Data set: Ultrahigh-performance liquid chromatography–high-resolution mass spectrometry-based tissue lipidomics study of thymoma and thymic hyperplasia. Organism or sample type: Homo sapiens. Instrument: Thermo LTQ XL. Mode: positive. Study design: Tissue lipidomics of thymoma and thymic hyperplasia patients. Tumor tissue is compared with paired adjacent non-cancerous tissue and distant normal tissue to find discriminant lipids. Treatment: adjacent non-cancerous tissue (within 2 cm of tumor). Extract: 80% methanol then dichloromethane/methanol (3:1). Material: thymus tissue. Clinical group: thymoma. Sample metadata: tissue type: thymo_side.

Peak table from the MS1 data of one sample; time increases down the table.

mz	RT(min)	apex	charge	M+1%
685.178	9.37	3.4e3	-	-
748.585	9.38	3.9e4	1	34
837.618	9.38	2.1e4	-	-
905.936	9.38	1.1e4	1	56
338.334	9.38	9.4e3	-	-
172.153	9.38	5.4e3	-	-
914.608	9.38	4.8e3	1	70
812.583	9.38	4.4e3	-	-
792.579	9.38	4.2e3	-	-
769.693	9.38	4.0e3	-	-
573.445	9.38	3.6e3	-	-
771.574	9.38	3.2e3	-	-
384.337	9.40	1.9e4	1	35
766.534	9.40	5.5e3	-	-
745.632	9.40	4.9e3	-	-
812.656	9.40	4.1e3	-	-
339.331	9.40	3.9e3	-	-
338.330	9.42	8.4e3	-	-
789.667	9.42	8.3e3	-	-
339.334	9.42	4.4e3	-	-
360.362	9.42	4.2e3	-	-
689.202	9.42	4.1e3	-	-
429.367	9.42	3.6e3	-	-
274.018	9.42	3.3e3	-	-
820.619	9.43	9.3e3	-	-
200.017	9.43	6.6e3	-	-
745.613	9.45	1.2e4	-	-
966.523	9.45	3.9e3	-	-
778.574	9.47	2.5e4	-	-
338.325	9.47	5.3e3	-	-
384.376	9.47	4.3e3	-	-
816.573	9.47	4.0e3	-	-
604.507	9.47	3.9e3	-	-
166.086	9.47	3.6e3	-	-
812.590	9.47	3.6e3	-	-
136.061	9.47	3.3e3	-	-
763.596	9.47	3.1e3	-	-
180.081	9.48	3.5e3	-	-
814.558	9.48	3.3e3	-	-
384.337	9.50	1.3e4	1	41
198.148	9.50	1.2e4	-	-
776.605	9.50	5.7e3	-	-
237.112	9.50	5.4e3	-	-
212.149	9.50	3.9e3	-	-
812.539	9.50	3.6e3	-	-
430.398	9.50	3.5e3	-	-
611.189	9.50	3.5e3	-	-
774.600	9.52	4.5e4	-	-
779.577	9.52	1.3e4	1	46
744.617	9.52	3.3e3	-	-
745.618	9.57	4.7e3	-	-
428.339	9.58	4.1e3	-	-
775.603	9.60	1.9e4	-	-
824.615	9.62	7.1e3	-	-
383.399	9.63	4.1e3	-	-
131.118	9.63	3.6e3	-	-
686.570	9.65	5.2e3	1	41
772.622	9.65	3.7e3	-	-
687.207	9.67	5.4e3	-	-
742.581	9.68	4.5e3	-	-
111.055	9.68	3.7e3	-	-
428.391	9.68	3.4e3	-	-
825.618	9.68	3.2e3	-	-
129.102	9.68	3.2e3	-	-
275.212	9.70	7.5e3	-	-
429.565	9.70	4.6e3	-	-
966.516	9.70	3.4e3	-	-
338.318	9.70	3.2e3	-	-
198.148	9.72	9.6e3	-	-
157.133	9.72	4.9e3	-	-
272.222	9.72	4.7e3	-	-
467.501	9.72	4.0e3	-	-
182.165	9.72	3.5e3	-	-
200.018	9.73	6.6e3	-	-
384.323	9.75	4.0e3	-	-
139.123	9.75	3.8e3	-	-
749.613	9.75	3.8e3	-	-
133.105	9.75	3.2e3	-	-
466.497	9.77	1.3e4	-	-
429.367	9.79	3.7e3	-	-
314.269	9.79	3.3e3	-	-
822.635	9.80	1.3e4	1	58
754.574	9.80	8.3e3	1	50
231.971	9.80	4.0e3	-	-
445.400	9.82	3.4e3	-	-
584.524	9.84	1.1e4	-	-
270.207	9.84	3.4e3	-	-
660.555	9.85	1.2e4	-	-
151.096	9.85	3.8e3	-	-
129.102	9.87	3.3e3	-	-
596.597	9.89	8.5e3	1	30
612.555	9.89	5.0e3	1	57
771.629	9.91	5.6e3	-	-
688.586	9.91	4.9e3	-	-
890.610	9.91	4.5e3	-	-
100.075	9.91	4.1e3	-	-
800.060	9.91	3.8e3	-	-
589.570	9.91	3.6e3	-	-
661.559	9.92	5.2e3	-	-
152.071	9.92	4.6e3	-	-
